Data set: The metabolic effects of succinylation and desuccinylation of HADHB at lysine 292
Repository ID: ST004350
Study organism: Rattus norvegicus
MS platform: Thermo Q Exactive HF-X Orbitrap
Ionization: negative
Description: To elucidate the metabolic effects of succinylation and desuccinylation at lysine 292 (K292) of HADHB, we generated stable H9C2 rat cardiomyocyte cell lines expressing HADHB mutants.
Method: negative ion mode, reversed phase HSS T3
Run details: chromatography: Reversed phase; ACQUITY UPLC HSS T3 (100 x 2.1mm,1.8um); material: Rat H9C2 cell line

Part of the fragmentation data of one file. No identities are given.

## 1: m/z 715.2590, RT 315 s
1) 59.0127/37
2) 78.9577/1000
3) 96.9681/102
4) 115.0390/38
5) 121.9999/75
6) 128.0346/35
7) 131.0335/31
8) 140.0107/270
9) 152.9946/51
10) 182.0221/32
11) 241.0116/36
12) 255.2322/31
13) 301.0331/35

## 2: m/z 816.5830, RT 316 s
1) 59.0127/337
2) 78.9573/575
3) 96.9691/130
4) 116.9283/213
5) 152.9946/314
6) 255.2322/353
7) 279.2310/1000
8) 280.2314/133
9) 283.2622/178
10) 288.9718/132
11) 301.0331/311
12) 317.1626/126
13) 342.8011/156
14) 456.8279/164

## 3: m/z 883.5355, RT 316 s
1) 66.9246/214
2) 78.9576/1000
3) 96.9681/416
4) 152.9946/687
5) 158.1985/234
6) 207.1376/237
7) 241.0116/542
8) 255.2322/229
9) 281.2514/709
10) 283.2622/245
11) 300.9995/443
12) 303.2318/323
13) 326.3310/213
14) 512.5451/205
15) 717.4943/227

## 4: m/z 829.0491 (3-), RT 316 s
1) 241.0960/319
2) 255.2322/271
3) 290.8796/327
4) 300.0989/293
5) 301.0051/601
6) 318.1107/1000
7) 323.0275/404
8) 361.6997/258
9) 407.2262/656
10) 546.2202/268
11) 579.9232/268
12) 614.2869/262
13) 615.7769/277
14) 648.3107/277
15) 909.9336/279
16) 1100.3688/292
17) 1357.0160/313
18) 1620.2374/276

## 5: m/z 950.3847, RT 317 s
1) 78.9577/1000
2) 96.9681/158
3) 152.9946/80
4) 272.9582/93
5) 301.0219/239
6) 339.0774/90
7) 346.0537/69
8) 404.1734/59
9) 452.5294/68
10) 683.2814/78

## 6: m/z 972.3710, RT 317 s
1) 78.9577/1000
2) 96.9681/183
3) 116.9270/102
4) 139.8649/88
5) 152.9946/182
6) 153.1979/85
7) 158.9251/119
8) 229.2570/84
9) 263.0457/118
10) 301.0331/218
11) 339.0774/120
12) 444.8871/85
13) 536.4850/85
14) 638.4650/93

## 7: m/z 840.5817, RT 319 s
1) 59.0127/438
2) 78.9577/1000
3) 116.9270/240
4) 152.9946/272
5) 255.2322/449
6) 279.2319/322
7) 284.9123/234
8) 300.9995/371
9) 301.0331/473
10) 303.2318/234

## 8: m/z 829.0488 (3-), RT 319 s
1) 241.0116/427
2) 246.2531/324
3) 255.2322/559
4) 281.2464/376
5) 283.2622/563
6) 301.0051/761
7) 318.1107/1000
8) 323.0275/763
9) 426.3382/327
10) 464.3618/377
11) 2218.1711/421
12) 2292.7888/372

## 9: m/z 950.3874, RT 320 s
1) 78.9576/1000
2) 96.9681/133
3) 134.0457/67
4) 152.9946/97
5) 179.9571/63
6) 208.0366/57
7) 230.0716/59
8) 241.0116/76
9) 257.1958/59
10) 272.9582/64
11) 283.2622/81
12) 300.9995/152
13) 301.0387/107
14) 402.0274/64

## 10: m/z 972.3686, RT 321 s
1) 78.9577/1000
2) 96.9691/117
3) 116.9270/89
4) 152.9946/81
5) 158.9251/82
6) 179.7991/64
7) 207.8692/74
8) 232.8920/66
9) 277.7700/62
10) 301.0051/134
11) 339.0774/95
12) 401.0514/73
13) 417.5002/66
14) 574.5782/73
15) 666.5310/74

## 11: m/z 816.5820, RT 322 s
1) 59.0127/248
2) 78.9578/414
3) 96.9681/109
4) 152.9946/159
5) 172.0874/81
6) 178.2230/88
7) 255.2337/474
8) 279.2320/1000
9) 280.2364/120
10) 300.9995/123
11) 301.0331/137
12) 503.9477/97
13) 569.0589/91

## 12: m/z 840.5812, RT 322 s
1) 59.0127/395
2) 78.9577/1000
3) 84.0967/241
4) 96.9681/313
5) 152.9946/343
6) 189.8309/243
7) 241.0076/318
8) 255.2322/778
9) 263.7754/237
10) 279.2369/302
11) 300.9995/543
12) 301.0387/546
13) 303.2318/639
14) 736.6015/250
15) 738.5800/267
16) 756.5938/260

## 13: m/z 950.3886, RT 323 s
1) 78.9577/1000
2) 96.9589/63
3) 96.9681/137
4) 116.9270/83
5) 152.9946/83
6) 158.9230/76
7) 208.0366/66
8) 241.0116/148
9) 283.2622/87
10) 286.1242/70
11) 301.0107/156
12) 339.0774/108
13) 408.0125/129
14) 514.4814/66
15) 691.6796/71

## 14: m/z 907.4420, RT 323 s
1) 78.9575/1000
2) 87.0083/123
3) 116.9270/166
4) 140.0106/360
5) 284.0572/108
6) 301.0051/242
7) 361.1539/112
8) 653.7496/113

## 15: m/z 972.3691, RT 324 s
1) 78.9576/1000
2) 96.9599/60
3) 96.9681/143
4) 97.0266/56
5) 152.9946/119
6) 158.9251/131
7) 187.1392/74
8) 210.9993/69
9) 301.0275/193
10) 338.2546/62
11) 339.0774/111
12) 408.0125/119
13) 705.2734/91
14) 770.3854/70

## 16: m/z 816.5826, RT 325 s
1) 59.0127/214
2) 78.9578/340
3) 132.0474/69
4) 152.9946/170
5) 168.0426/71
6) 255.2331/383
7) 279.2318/1000
8) 301.0051/187
9) 301.0387/115
10) 653.2115/72
11) 688.1002/77

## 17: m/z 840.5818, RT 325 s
1) 59.0127/657
2) 78.9578/1000
3) 85.0460/247
4) 96.9681/223
5) 152.9946/401
6) 255.2322/770
7) 279.2319/333
8) 283.2622/228
9) 300.9939/386
10) 301.0331/393
11) 303.2318/727
12) 655.0075/236
13) 823.6600/265

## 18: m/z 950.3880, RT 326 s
1) 78.9577/1000
2) 96.9589/56
3) 96.9681/133
4) 116.9270/55
5) 128.0346/51
6) 129.9009/48
7) 152.9946/85
8) 158.9251/113
9) 241.0116/103
10) 243.7500/51
11) 283.2622/82
12) 301.0163/185
13) 319.7800/50
14) 339.0774/82
15) 346.0606/61
16) 395.4545/50
17) 408.0125/97
18) 615.6129/53

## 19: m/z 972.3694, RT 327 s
1) 78.9577/1000
2) 96.9681/116
3) 116.9283/63
4) 152.9946/119
5) 158.9230/64
6) 301.0163/190
7) 339.0774/118
8) 408.0125/64
9) 461.0072/62

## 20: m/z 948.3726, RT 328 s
1) 78.9578/1000
2) 96.9681/179
3) 116.9270/78
4) 152.9946/177
5) 201.0565/84
6) 241.0116/100
7) 252.8976/82
8) 283.2622/109
9) 301.0107/219
10) 301.0443/115
11) 339.0774/95
12) 408.0125/92

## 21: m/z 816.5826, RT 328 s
1) 59.0127/251
2) 78.9580/460
3) 96.9681/127
4) 116.9270/123
5) 126.9774/78
6) 151.9094/68
7) 152.9946/176
8) 163.9629/67
9) 180.9852/65
10) 237.2523/65
11) 255.2328/464
12) 279.2316/1000
13) 281.2464/92
14) 300.9995/188
15) 681.9030/81

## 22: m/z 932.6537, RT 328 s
1) 78.9576/501
2) 96.9691/95
3) 116.9283/117
4) 152.9946/146
5) 211.0354/95
6) 223.9729/70
7) 224.0017/102
8) 240.8831/88
9) 241.0116/88
10) 281.2456/399
11) 283.2622/135
12) 301.0107/209
13) 411.3062/1000
14) 412.3107/139
15) 502.7354/83
16) 577.8300/91

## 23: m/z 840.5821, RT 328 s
1) 59.0127/279
2) 78.9581/1000
3) 116.9270/176
4) 152.9946/280
5) 255.2322/373
6) 259.2403/153
7) 279.2319/300
8) 301.0331/359
9) 303.2318/445
10) 411.2970/192
11) 722.8679/160

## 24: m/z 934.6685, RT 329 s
1) 78.9578/400
2) 96.9589/75
3) 116.9270/97
4) 152.9946/163
5) 248.9634/86
6) 273.8706/90
7) 283.2613/439
8) 301.0051/137
9) 301.0387/111
10) 411.3058/1000
11) 412.3107/202
12) 413.3102/96
13) 506.0306/81
14) 526.6572/78
15) 723.5778/96

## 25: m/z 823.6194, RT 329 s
1) 78.9578/52
2) 411.3059/1000
3) 412.3102/151

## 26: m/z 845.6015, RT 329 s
1) 59.0127/140
2) 78.9579/475
3) 96.9681/105
4) 116.9270/117
5) 151.1126/107
6) 152.9946/186
7) 193.8353/96
8) 269.2872/100
9) 300.9995/218
10) 301.0387/216
11) 411.3062/1000
12) 421.3269/118
13) 551.9524/116
14) 705.6958/106

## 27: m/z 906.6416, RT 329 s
1) 78.9580/588
2) 96.9691/117
3) 116.9270/106
4) 152.9946/274
5) 236.9153/99
6) 255.2322/306
7) 301.0387/187
8) 302.2310/97
9) 411.3068/1000
10) 412.3107/111
11) 567.5753/110

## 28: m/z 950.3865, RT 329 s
1) 70.0133/42
2) 78.9577/1000
3) 96.9691/159
4) 104.9827/44
5) 116.9270/55
6) 152.9946/117
7) 158.9251/119
8) 198.0546/47
9) 218.7720/52
10) 241.0116/78
11) 272.9533/67
12) 283.2622/97
13) 301.0051/114
14) 339.0774/94
15) 346.0537/56

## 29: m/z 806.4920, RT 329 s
1) 78.9578/1000
2) 106.8681/79
3) 152.9945/606
4) 179.9726/115
5) 241.0116/107
6) 255.2321/739
7) 256.2376/114
8) 275.7238/124
9) 283.2622/146
10) 301.0219/306
11) 322.8780/119
12) 387.4648/96

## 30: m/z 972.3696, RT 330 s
1) 78.9577/1000
2) 96.9681/215
3) 116.9270/99
4) 128.0331/69
5) 134.0457/71
6) 152.9946/119
7) 208.0366/83
8) 258.9404/58
9) 301.0219/224
10) 339.0774/150
11) 346.0537/87

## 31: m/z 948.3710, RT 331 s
1) 76.0184/74
2) 78.9576/1000
3) 88.0385/72
4) 96.9691/128
5) 113.0131/71
6) 116.9283/114
7) 119.1545/73
8) 139.9857/94
9) 152.9946/151
10) 158.9251/175
11) 241.0116/103
12) 265.0725/86
13) 283.2622/131
14) 301.0051/150
15) 301.0387/151
16) 346.7666/76

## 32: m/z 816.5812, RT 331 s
1) 59.0126/284
2) 61.0747/52
3) 78.9576/387
4) 96.9681/54
5) 116.9270/61
6) 152.9946/166
7) 168.0426/69
8) 255.2312/356
9) 279.2317/1000
10) 280.2364/99
11) 281.2464/86
12) 301.0051/163
13) 301.0387/86
14) 534.0654/63
15) 788.1083/65

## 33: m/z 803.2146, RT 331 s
1) 59.0127/1000
2) 74.9253/180
3) 78.9578/957
4) 116.9270/202
5) 152.9946/571
6) 226.1184/235
7) 280.8569/392
8) 300.9939/211
9) 301.0275/485
10) 433.3213/208
11) 440.3883/168
12) 527.7358/217
13) 529.9498/951

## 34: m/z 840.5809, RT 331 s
1) 59.0127/485
2) 64.0485/143
3) 78.9577/1000
4) 116.9270/200
5) 152.9946/342
6) 234.9971/174
7) 255.2332/760
8) 279.2319/334
9) 300.9995/315
10) 301.0387/269
11) 303.2318/608
12) 405.3712/163
13) 411.3059/308

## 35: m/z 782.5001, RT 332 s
1) 57.0118/83
2) 78.9578/1000
3) 96.9681/227
4) 113.0982/90
5) 116.9270/136
6) 152.9949/624
7) 217.1210/111
8) 255.2325/747
9) 300.9995/212
10) 301.0387/191
11) 303.2318/201

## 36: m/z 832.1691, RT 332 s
1) 78.9577/1000
2) 91.9850/121
3) 96.9681/196
4) 117.0547/128
5) 152.9946/555
6) 201.1882/123
7) 264.1852/135
8) 268.8040/143
9) 281.2471/573
10) 283.2622/119
11) 292.8118/265
12) 301.0051/291
13) 324.7986/388
14) 326.1792/124
15) 558.8940/210
16) 692.1485/148

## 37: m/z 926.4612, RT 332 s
1) 78.9576/1000
2) 96.9681/247
3) 116.9270/382
4) 152.9946/514
5) 301.0107/493
6) 442.9392/187
7) 529.8113/200
8) 844.3164/229

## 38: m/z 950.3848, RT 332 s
1) 78.9576/1000
2) 96.9681/90
3) 109.0646/44
4) 116.9270/83
5) 134.0457/82
6) 152.9946/81
7) 183.8067/45
8) 208.0366/45
9) 241.0116/82
10) 272.9582/52
11) 283.2622/88
12) 301.0219/168
13) 339.0774/106
14) 346.0537/52
15) 408.0125/75
16) 452.6948/45
17) 514.5942/46
18) 603.3217/49

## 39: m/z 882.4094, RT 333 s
1) 78.9578/743
2) 96.9682/1000
3) 152.9947/163
4) 222.9080/38
5) 241.0116/77
6) 255.2322/70
7) 281.2464/71
8) 300.9995/46
9) 301.0331/93
10) 331.2656/54

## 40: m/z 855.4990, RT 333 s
1) 73.8795/139
2) 78.9577/1000
3) 96.9681/569
4) 152.9946/448
5) 241.0116/161
6) 255.2322/149
7) 301.0331/403
8) 303.2318/169
9) 507.7089/153
10) 680.6049/155

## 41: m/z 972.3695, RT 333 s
1) 78.9577/1000
2) 89.0239/48
3) 96.9681/129
4) 105.0486/42
5) 116.9270/60
6) 134.0457/83
7) 152.9946/97
8) 158.9251/86
9) 272.9582/54
10) 301.0219/164
11) 339.0774/87
12) 346.0537/51
13) 408.0125/59
14) 462.2957/48
15) 824.0661/43

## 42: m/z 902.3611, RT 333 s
1) 67.9020/32
2) 78.9576/186
3) 96.9691/68
4) 99.9248/53
5) 116.9269/1000
6) 117.9269/37
7) 118.8479/30
8) 152.9946/99
9) 283.2622/75
10) 301.0331/52

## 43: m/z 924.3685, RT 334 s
1) 78.9579/1000
2) 96.9691/120
3) 116.9270/324
4) 152.9946/279
5) 300.9939/112
6) 301.0331/272
7) 591.3640/112

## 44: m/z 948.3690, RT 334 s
1) 77.0759/80
2) 78.9577/1000
3) 96.9681/139
4) 116.9270/117
5) 134.0457/75
6) 152.9946/231
7) 241.0116/117
8) 244.8856/80
9) 266.8185/78
10) 283.2622/114
11) 301.0331/205
12) 339.0774/89

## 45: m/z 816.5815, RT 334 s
1) 59.0126/206
2) 64.0821/41
3) 73.0662/43
4) 78.9576/329
5) 96.9681/79
6) 152.9946/152
7) 168.0426/67
8) 253.2174/52
9) 255.2323/389
10) 279.2315/1000
11) 280.2414/54
12) 281.2514/103
13) 283.2674/50
14) 301.0219/178
15) 424.3793/48
16) 443.2697/53
17) 486.5811/53

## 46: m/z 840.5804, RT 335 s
1) 59.0127/666
2) 66.9522/136
3) 78.9578/1000
4) 96.9691/146
5) 152.9946/250
6) 238.1257/152
7) 255.2321/879
8) 279.2319/235
9) 283.2622/197
10) 301.0051/240
11) 301.0331/226
12) 303.2318/631
13) 460.2219/144

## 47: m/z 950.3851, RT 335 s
1) 78.9577/1000
2) 96.9589/68
3) 96.9681/178
4) 109.0646/42
5) 116.9270/63
6) 134.0457/52
7) 143.0452/43
8) 152.9946/84
9) 158.9251/76
10) 241.0116/54
11) 272.9582/84
12) 283.2622/104
13) 301.0051/125
14) 339.0774/67
15) 346.0537/68
16) 408.0037/66
17) 526.9558/45
18) 603.3217/49

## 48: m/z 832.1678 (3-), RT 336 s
1) 218.8172/96
2) 241.0116/231
3) 253.2174/229
4) 255.2322/330
5) 279.2319/327
6) 281.2461/1000
7) 283.2674/222
8) 292.8118/291
9) 295.2309/177
10) 301.0219/312
11) 309.8164/255
12) 324.7989/427
13) 327.2315/120
14) 417.2439/127
15) 558.8937/764
16) 742.3220/93
17) 2436.3867/135

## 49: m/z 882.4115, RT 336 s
1) 78.9576/830
2) 95.0942/45
3) 96.9681/1000
4) 136.1034/51
5) 137.9284/48
6) 152.9942/292
7) 241.0116/141
8) 255.2322/93
9) 281.2514/131
10) 301.0275/129
11) 303.2318/116
12) 331.2656/118
13) 471.2371/50
14) 788.3934/57

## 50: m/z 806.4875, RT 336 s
1) 78.9577/860
2) 96.9681/195
3) 116.9270/134
4) 152.9948/811
5) 255.2320/1000
6) 281.2464/184
7) 283.2622/257
8) 301.0219/389
9) 657.2809/116

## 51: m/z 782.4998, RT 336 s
1) 59.0127/129
2) 78.9575/1000
3) 84.0603/93
4) 92.9269/112
5) 96.9681/164
6) 116.9270/112
7) 152.9940/502
8) 179.9545/102
9) 183.9245/105
10) 241.0116/132
11) 255.2317/745
12) 301.0163/329

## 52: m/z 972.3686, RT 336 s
1) 78.9578/1000
2) 96.9599/41
3) 96.9681/141
4) 111.8409/35
5) 128.0346/51
6) 134.0457/51
7) 152.9946/117
8) 158.9251/136
9) 272.9533/86
10) 283.2622/51
11) 299.1135/39
12) 301.0163/151
13) 339.0774/124
14) 346.0537/60
15) 532.9938/41

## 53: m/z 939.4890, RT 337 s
1) 78.9577/1000
2) 87.0074/491
3) 116.9270/379
4) 152.9946/566
5) 225.7502/220
6) 228.9890/221
7) 283.2622/356
8) 301.0051/647
9) 557.9307/268
10) 676.5818/268
11) 824.8286/271

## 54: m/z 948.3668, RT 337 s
1) 78.9577/1000
2) 96.9681/133
3) 102.9156/71
4) 116.9270/115
5) 116.9365/58
6) 134.0457/97
7) 135.8616/64
8) 152.9946/245
9) 158.9251/86
10) 241.0116/94
11) 269.9907/72
12) 283.2674/126
13) 300.9995/140
14) 301.0387/110
15) 351.9539/64
16) 408.0125/109
17) 525.5302/70
18) 811.8363/78

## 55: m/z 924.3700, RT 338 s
1) 78.9578/1000
2) 96.9589/105
3) 96.9681/118
4) 116.9270/286
5) 143.0452/111
6) 152.9946/210
7) 173.9416/95
8) 179.8897/109
9) 301.0331/244
10) 638.9675/104
11) 747.1876/105

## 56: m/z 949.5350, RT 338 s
1) 74.8766/51
2) 78.9577/1000
3) 83.0494/46
4) 96.9681/142
5) 116.9270/109
6) 152.9946/93
7) 158.9230/90
8) 182.0616/45
9) 208.0366/53
10) 241.0116/140
11) 272.9582/66
12) 283.2622/73
13) 301.0331/89
14) 346.0537/49
15) 408.0125/105
16) 847.2210/52

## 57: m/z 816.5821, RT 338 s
1) 58.0214/43
2) 59.0128/244
3) 78.9577/324
4) 96.9681/65
5) 116.9270/72
6) 152.9946/121
7) 168.0426/57
8) 255.2315/411
9) 256.2376/75
10) 279.2318/1000
11) 280.2364/78
12) 281.2464/92
13) 301.0051/133
14) 486.6733/47
15) 740.3933/49

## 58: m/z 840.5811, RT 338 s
1) 59.0127/618
2) 78.9578/1000
3) 116.9270/224
4) 152.9946/392
5) 177.9959/133
6) 255.2324/778
7) 279.2319/344
8) 283.2622/227
9) 300.9939/148
10) 301.0275/263
11) 303.0732/144
12) 303.2326/737
13) 530.8339/146

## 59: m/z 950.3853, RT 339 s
1) 78.9576/1000
2) 96.9589/55
3) 96.9681/138
4) 116.9270/94
5) 134.0457/97
6) 152.9946/75
7) 158.9251/128
8) 191.0101/56
9) 208.0366/46
10) 241.0116/89
11) 272.9533/53
12) 283.2622/82
13) 301.0219/161
14) 339.0774/139
15) 346.0537/50
16) 357.0846/52
17) 408.0125/85
18) 558.8088/48

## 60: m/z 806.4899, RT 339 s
1) 65.0900/82
2) 78.9576/900
3) 96.9681/136
4) 116.9270/99
5) 138.0606/95
6) 152.1590/91
7) 152.9948/542
8) 255.2320/1000
9) 269.2113/143
10) 283.2622/300
11) 301.0107/182
12) 322.1070/88
13) 593.6555/90
14) 617.9150/95
15) 800.4113/95
